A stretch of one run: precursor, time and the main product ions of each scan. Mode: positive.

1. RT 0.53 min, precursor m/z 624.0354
strong (>30%): 622.0282
medium (5-30%): 477.9890 540.0056 558.0155
weak (<5%): 331.9529 393.9705 415.9710 455.9842 475.9919 541.0071 624.0319

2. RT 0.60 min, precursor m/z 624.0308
strong (>30%): 622.0285
medium (5-30%): 477.9876 540.0045
weak (<5%): 331.9530 393.9701 413.9757 415.9709 455.9870 475.9929 558.0135 624.0319

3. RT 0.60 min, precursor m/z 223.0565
strong (>30%): 108.0669 185.0823 186.0884 221.0591
medium (5-30%): 107.0597 109.0710 116.0585 116.9683 118.0392 120.0801 157.0017 159.0803 169.0636 187.0934

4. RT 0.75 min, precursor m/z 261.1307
strong (>30%): 261.1294
medium (5-30%): 96.0835 113.0313 134.0546 136.0660 138.9312 152.9117 154.9413 185.0856 188.9265 197.1226 198.0950 208.8726 230.9399

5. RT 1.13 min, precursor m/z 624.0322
strong (>30%): 622.0287
medium (5-30%): 477.9883 540.0044
weak (<5%): 393.9694 413.9776 415.9718 455.9869 475.9919 558.0157

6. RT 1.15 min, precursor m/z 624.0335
strong (>30%): 622.0286
medium (5-30%): 540.0047
weak (<5%): 393.9693 455.9864 475.9921 477.9886 558.0142 624.0302

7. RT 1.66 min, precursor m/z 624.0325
strong (>30%): 622.0282
medium (5-30%): 540.0036
weak (<5%): 393.9699 413.9739 415.9717 455.9861 475.9908 477.9879 558.0148 624.0303

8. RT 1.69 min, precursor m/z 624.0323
strong (>30%): 622.0286
medium (5-30%): 540.0049
weak (<5%): 393.9691 415.9709 455.9865 475.9926 477.9881 558.0146

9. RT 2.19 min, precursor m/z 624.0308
strong (>30%): 622.0285
medium (5-30%): 540.0045
weak (<5%): 393.9691 413.9756 455.9863 475.9916 477.9869 541.0071 558.0151 624.0307

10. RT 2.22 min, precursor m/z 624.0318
strong (>30%): 622.0287
medium (5-30%): 540.0048
weak (<5%): 393.9684 413.9761 415.9716 455.9864 475.9917 477.9874 558.0160

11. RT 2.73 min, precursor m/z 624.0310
strong (>30%): 622.0286
medium (5-30%): 540.0048
weak (<5%): 393.9695 413.9758 455.9867 475.9910 477.9872 558.0134

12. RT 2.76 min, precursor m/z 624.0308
strong (>30%): 622.0281
medium (5-30%): 540.0047
weak (<5%): 393.9701 413.9752 455.9849 475.9918 477.9884 558.0137 624.0297

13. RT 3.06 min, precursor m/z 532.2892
strong (>30%): 175.1169 229.1299 532.2892
medium (5-30%): 116.0691 130.0888 146.0602 157.1353 158.0924 197.1474 221.0285 231.0211 287.1486 301.9724 324.2188

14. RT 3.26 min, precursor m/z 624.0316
strong (>30%): 622.0284
medium (5-30%): 477.9883 540.0042
weak (<5%): 393.9703 413.9762 455.9869 475.9920 558.0157 624.0318

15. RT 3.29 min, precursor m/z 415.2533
strong (>30%): 133.0853 177.1106
medium (5-30%): 129.1012 134.0886 184.0711 199.1087 241.1267 242.1117 259.8850 283.1730 285.1768 290.9389 309.1999 371.2251

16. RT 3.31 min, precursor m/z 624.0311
strong (>30%): 622.0284
medium (5-30%): 540.0049
weak (<5%): 393.9691 455.9872 475.9919 477.9874 558.0153 624.0332

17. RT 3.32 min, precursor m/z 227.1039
strong (>30%): 100.9901 139.0511 145.0173 161.0645 163.0267 183.0770 189.0429 205.0943 207.0508
medium (5-30%): 117.0404 126.0414 143.0031 146.0200 174.0731

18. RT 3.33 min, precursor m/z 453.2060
strong (>30%): 453.2051
medium (5-30%): 130.9996 137.0467 141.0650 154.9485 159.0581 163.1046 163.1554 194.9404 211.1587 285.1600 312.8106 341.2345 385.1523

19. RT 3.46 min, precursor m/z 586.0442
strong (>30%): 558.0195
medium (5-30%): 129.1023 155.0872 285.1031 310.9782 311.9675 331.1383 332.1395 352.9391 438.0673 496.0013 497.2549 558.9863 559.0239

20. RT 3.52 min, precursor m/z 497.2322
strong (>30%): 497.2357
medium (5-30%): 111.0555 167.0427 226.0661 231.8953 239.0601 248.9083 287.0315 311.0678 397.2454 401.1176 415.0183 425.1807 477.7997

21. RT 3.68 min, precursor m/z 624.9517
strong (>30%): 622.0289 623.0317
medium (5-30%): 477.9892 540.0036
weak (<5%): 331.9545 393.9703 413.9765 415.9709 455.9865 475.9931 541.0067 558.0161

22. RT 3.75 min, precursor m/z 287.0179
strong (>30%): 108.0438 156.0113
medium (5-30%): 92.0504 93.0524 109.0473 110.0592 130.0156 132.0126 157.0118 158.0052 173.1293 184.0835 219.8776 235.8714

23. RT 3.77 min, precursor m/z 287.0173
strong (>30%): 108.0435 156.0105
medium (5-30%): 92.0489 93.0524 106.0706 109.0460 130.0107 135.8764 155.9374 158.0063 159.0130 179.0733 211.0605 229.1909

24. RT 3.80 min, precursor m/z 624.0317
strong (>30%): 622.0287
medium (5-30%): 477.9887 540.0048
weak (<5%): 393.9701 413.9748 455.9861 475.9926 558.0138

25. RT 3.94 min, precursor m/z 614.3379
strong (>30%): 614.3431
weak (<5%): 98.0220 185.0854 297.1972 325.9572 342.1925 349.1922 416.9560 448.9297 524.2509 538.3025 581.9509 612.1000 612.1983

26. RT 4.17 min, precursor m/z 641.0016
strong (>30%): 129.1020 216.1298 315.1978 602.0129
medium (5-30%): 181.0982 198.1181 199.1069 217.1391 226.1156 227.1046 244.1609 280.1005 498.2628 573.8749

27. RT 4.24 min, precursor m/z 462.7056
strong (>30%): 110.0699 120.0799 121.0818 136.0751 166.0875 181.1067 253.0908 364.1224 382.1332
medium (5-30%): 137.0773 164.0840 303.0805 304.1061 354.1379

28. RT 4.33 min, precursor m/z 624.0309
strong (>30%): 622.0280
medium (5-30%): 477.9863 540.0043
weak (<5%): 393.9689 413.9756 415.9713 455.9869 475.9912 558.0145 624.0315

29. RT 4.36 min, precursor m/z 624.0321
strong (>30%): 622.0282
medium (5-30%): 477.9869 540.0044
weak (<5%): 393.9684 455.9871 475.9923 558.0142 624.0323

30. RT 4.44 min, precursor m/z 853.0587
strong (>30%): 104.0518 230.1124 238.1166 292.0789 305.0974 408.1042 431.1376 465.1281 536.1567
medium (5-30%): 174.0554 207.0657 402.2379 485.2336 768.8870

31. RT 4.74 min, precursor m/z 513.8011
strong (>30%): 102.0669 133.0835 144.0790 155.0996 166.0915 177.1107 221.1380
medium (5-30%): 170.1113 188.1076 210.1191 262.1284 284.1340 333.0945 391.1874

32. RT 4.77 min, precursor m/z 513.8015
strong (>30%): 103.0563 111.0513 133.0866 133.9256 166.0865 177.1107 196.0801 201.0039 211.1367 306.1494 313.1991 351.6930 405.1565 417.9634

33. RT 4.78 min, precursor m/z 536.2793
strong (>30%): 120.0806 206.0993 248.1586 251.1207 279.1159 446.2613
medium (5-30%): 132.0780 181.0970 207.1086 261.1530 282.1449 330.1790 349.2061 447.2570

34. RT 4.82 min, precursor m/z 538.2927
strong (>30%): 120.0797 251.1222 538.2927
medium (5-30%): 104.0520 121.0834 129.0991 144.0753 147.1120 206.1009 279.1134 428.2524 446.2530 535.2855 535.7926

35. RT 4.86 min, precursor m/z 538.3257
strong (>30%): 102.0661 120.0795 124.0788 133.0857 155.0954 177.1132 251.1201
medium (5-30%): 111.0670 134.0906 142.0884 146.0927 175.0986 181.0993 230.1492

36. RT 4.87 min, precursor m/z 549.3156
strong (>30%): 102.0689 133.0853 177.1106 221.1421
medium (5-30%): 124.0794 134.0876 144.0760 155.0957 166.0898 175.0973 210.1104 265.1664 331.2053 391.1919

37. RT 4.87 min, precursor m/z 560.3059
strong (>30%): 560.3082
medium (5-30%): 122.0638 129.1022 133.0843 144.0770 166.0868 177.1098 221.1369 262.1300 287.1489 392.1944 557.3014 557.8090 558.3181

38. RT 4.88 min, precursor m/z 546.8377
strong (>30%): 133.0847 177.1109
medium (5-30%): 102.0681 118.0953 124.0798 135.1025 136.0787 144.0770 155.0965 188.1004 221.1324 266.1600 438.2586 493.9923

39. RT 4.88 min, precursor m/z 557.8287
strong (>30%): 133.0848 144.0782 166.0862 177.1106
medium (5-30%): 120.0801 124.0771 134.0890 240.1093 287.0227 296.0949 329.9493 436.8906 479.2041 541.2737

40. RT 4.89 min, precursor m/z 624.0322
strong (>30%): 622.0285
medium (5-30%): 477.9888 540.0047
weak (<5%): 393.9698 415.9713 455.9866 475.9924 558.0138 624.0322

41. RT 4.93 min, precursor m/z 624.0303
strong (>30%): 622.0285
medium (5-30%): 540.0044
weak (<5%): 393.9696 455.9855 475.9916 477.9883 558.0154 624.0318

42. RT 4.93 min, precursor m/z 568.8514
strong (>30%): 133.0854 177.1117
medium (5-30%): 102.0673 124.0794 134.0858 144.0750 155.0984 166.0916 175.0914 188.1047 221.1367 265.1564 309.1792 391.1893

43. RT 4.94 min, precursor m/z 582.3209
strong (>30%): 582.3203
medium (5-30%): 133.0859 166.0918 177.1115 188.0977 221.1351 579.3098 579.8094
weak (<5%): 134.0902 144.0763 163.0301 435.2119 475.9954 558.0128

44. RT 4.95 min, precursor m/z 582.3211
strong (>30%): 582.3210
medium (5-30%): 129.1017 133.0872 144.0798 155.0830 177.1111 221.1411 240.1032 295.1927 313.2117 494.2720 558.0128 579.2966 579.8138

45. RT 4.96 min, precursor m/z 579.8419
strong (>30%): 102.0659 133.0853 155.1021 285.8891 394.0351 495.2934 506.2222
medium (5-30%): 57.9813 133.1080 137.1399 153.0813 166.0859 177.1128 257.0396

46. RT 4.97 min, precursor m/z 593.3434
strong (>30%): 133.0858 144.0773 166.0911 177.1120
medium (5-30%): 102.0653 111.0720 124.0828 155.0971 159.1034 188.1024 199.1247 221.1388 437.2348 567.3095

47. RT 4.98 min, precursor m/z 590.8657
strong (>30%): 133.0858 144.0774 177.1117
medium (5-30%): 102.0683 124.0795 134.0905 146.0953 155.0986 164.1055 166.0882 178.1162 199.1238 221.1380 481.2586

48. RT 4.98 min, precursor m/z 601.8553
strong (>30%): 133.0856 144.0772 166.0908 177.1094 221.1388
medium (5-30%): 117.0901 129.0301 175.0913 178.1154 188.1046 210.1127 240.1117 284.1274 595.3270

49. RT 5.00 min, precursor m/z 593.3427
strong (>30%): 133.0850 144.0771 177.1129
medium (5-30%): 110.0711 134.0881 155.0984 188.1015 210.1187 221.1407 331.2129 339.1439 349.1849 375.1999 435.2068

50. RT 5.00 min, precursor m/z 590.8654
strong (>30%): 117.0924 133.0844 144.0799 155.0998 166.0863 177.1127
medium (5-30%): 124.0810 175.0918 188.1007 221.1367 331.2082 393.2187 507.2767 569.3048

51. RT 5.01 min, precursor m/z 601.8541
strong (>30%): 102.0681 131.0762 133.0855 144.0759 152.0721 166.0899 177.1105 221.1425 233.0591 251.0843 264.1017 354.2137 540.0428 558.0153

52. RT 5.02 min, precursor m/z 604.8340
strong (>30%): 102.0675 124.0791 133.0852 146.0961 155.0992 177.1125 604.8369
medium (5-30%): 113.0587 134.0877 156.1038 199.1033 463.0801 507.2759 603.3249

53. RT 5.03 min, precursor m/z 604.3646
strong (>30%): 102.0667 133.0859 177.1123
medium (5-30%): 111.0732 117.0907 124.0803 131.0694 134.0878 135.0878 146.0933 155.0977 168.1094 199.1275 221.1388

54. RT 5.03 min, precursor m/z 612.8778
strong (>30%): 133.0854 177.1124
medium (5-30%): 102.0681 117.0936 124.0806 134.0895 144.0765 146.0926 155.0984 166.0905 210.1127 221.1376 375.1931 391.2013

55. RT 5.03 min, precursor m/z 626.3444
strong (>30%): 623.0311 626.3452
medium (5-30%): 133.0859 144.0754 166.0887 177.1113 541.0047 559.0186 622.0277 623.3390 623.8392 624.0314
weak (<5%): 478.9907 539.9948

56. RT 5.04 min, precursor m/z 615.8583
strong (>30%): 133.0857 144.0761 177.1116
medium (5-30%): 131.0707 136.0861 155.0999 166.0910 175.0945 178.1145 199.1201 221.1385 237.1225 347.1877 375.2124

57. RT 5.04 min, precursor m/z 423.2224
strong (>30%): 133.0868 138.0337 147.0378 152.0592 160.0482 161.0655 174.0689 189.0415 196.0856 233.0688 251.0780 277.0949 321.1206 423.2234

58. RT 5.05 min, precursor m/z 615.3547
strong (>30%): 102.0666 133.0857 144.0742 166.0889 177.1120 221.1342
medium (5-30%): 110.0732 124.0781 155.0997 224.1474 237.1227 265.1633 285.1469 485.2499

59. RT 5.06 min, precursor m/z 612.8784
strong (>30%): 133.0859 166.0940 177.1108 221.1400
medium (5-30%): 69.0376 103.0705 124.0798 155.0985 167.0865 199.1297 254.1287 265.1661 293.0757 385.0941

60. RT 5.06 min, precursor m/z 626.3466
strong (>30%): 623.0309 624.0290
medium (5-30%): 133.0846 144.0767 177.1119 478.9875 541.0065 559.0155 560.0227 622.0219 626.3457
weak (<5%): 351.9597 477.9948 542.0073

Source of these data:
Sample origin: Homo sapiens
Acquired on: maXis
Study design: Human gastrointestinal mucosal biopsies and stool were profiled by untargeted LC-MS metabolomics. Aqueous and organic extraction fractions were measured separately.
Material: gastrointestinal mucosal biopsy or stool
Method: aqueous extract, maXis
Title: Human dataset
MassIVE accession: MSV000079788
